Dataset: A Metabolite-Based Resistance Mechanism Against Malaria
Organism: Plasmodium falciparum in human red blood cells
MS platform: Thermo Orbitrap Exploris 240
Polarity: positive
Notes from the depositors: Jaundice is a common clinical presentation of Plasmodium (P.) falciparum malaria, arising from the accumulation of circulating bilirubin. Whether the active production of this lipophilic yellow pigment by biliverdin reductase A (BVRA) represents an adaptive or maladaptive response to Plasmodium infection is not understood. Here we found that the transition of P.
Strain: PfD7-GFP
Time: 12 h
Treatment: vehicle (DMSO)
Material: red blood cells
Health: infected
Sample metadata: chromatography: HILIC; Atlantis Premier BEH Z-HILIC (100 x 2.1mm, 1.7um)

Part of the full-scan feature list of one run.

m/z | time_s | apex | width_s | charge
845.940 | 1000 | 3.2e5 | 29 | -
722.284 | 1000 | 3.1e5 | 8 | -
888.409 | 1000 | 2.6e5 | 13 | -
843.109 | 1000 | 2.5e5 | 10 | -
838.330 | 1000 | 2.4e5 | 25 | -
796.631 | 1000 | 2.1e5 | 7 | -
892.468 | 1000 | 5.4e5 | 11 | -
842.943 | 1000 | 4.9e5 | 14 | -
800.419 | 1000 | 4.4e5 | 16 | -
889.586 | 1000 | 4.4e5 | 24 | -
850.166 | 1000 | 3.8e5 | 22 | -
800.155 | 1000 | 3.5e5 | 28 | -
847.551 | 1000 | 3.5e5 | 7 | -
760.498 | 1000 | 3.4e5 | 14 | -
837.388 | 1000 | 3.0e5 | 12 | -
846.606 | 1000 | 3.0e5 | 6 | -
801.996 | 1000 | 3.0e5 | 8 | -
885.632 | 1000 | 2.6e5 | 9 | -
889.350 | 1000 | 2.1e5 | 23 | -
858.393 | 1000 | 2.0e5 | 11 | -
893.467 | 1001 | 5.6e5 | 7 | 1
893.526 | 1001 | 5.3e5 | 12 | -
723.478 | 1001 | 5.2e5 | 6 | -
893.586 | 1001 | 5.0e5 | 13 | -
797.947 | 1001 | 4.7e5 | 5 | -
800.682 | 1001 | 4.6e5 | 20 | -
839.386 | 1001 | 4.2e5 | 30 | 2
894.408 | 1001 | 4.1e5 | 14 | -
797.895 | 1001 | 3.9e5 | 19 | -
846.385 | 1001 | 3.7e5 | 13 | -
852.494 | 1001 | 3.6e5 | 7 | -
892.527 | 1001 | 3.6e5 | 14 | -
887.231 | 1001 | 2.8e5 | 24 | -
851.440 | 1001 | 2.1e5 | 11 | -
896.525 | 1001 | 2.0e5 | 12 | -
192.061 | 1001 | 2.0e5 | 11 | -
898.818 | 1001 | 1.8e5 | 6 | -
758.200 | 1002 | 5.6e5 | 10 | 2
857.268 | 1002 | 5.2e5 | 7 | -
892.411 | 1002 | 4.8e5 | 17 | -
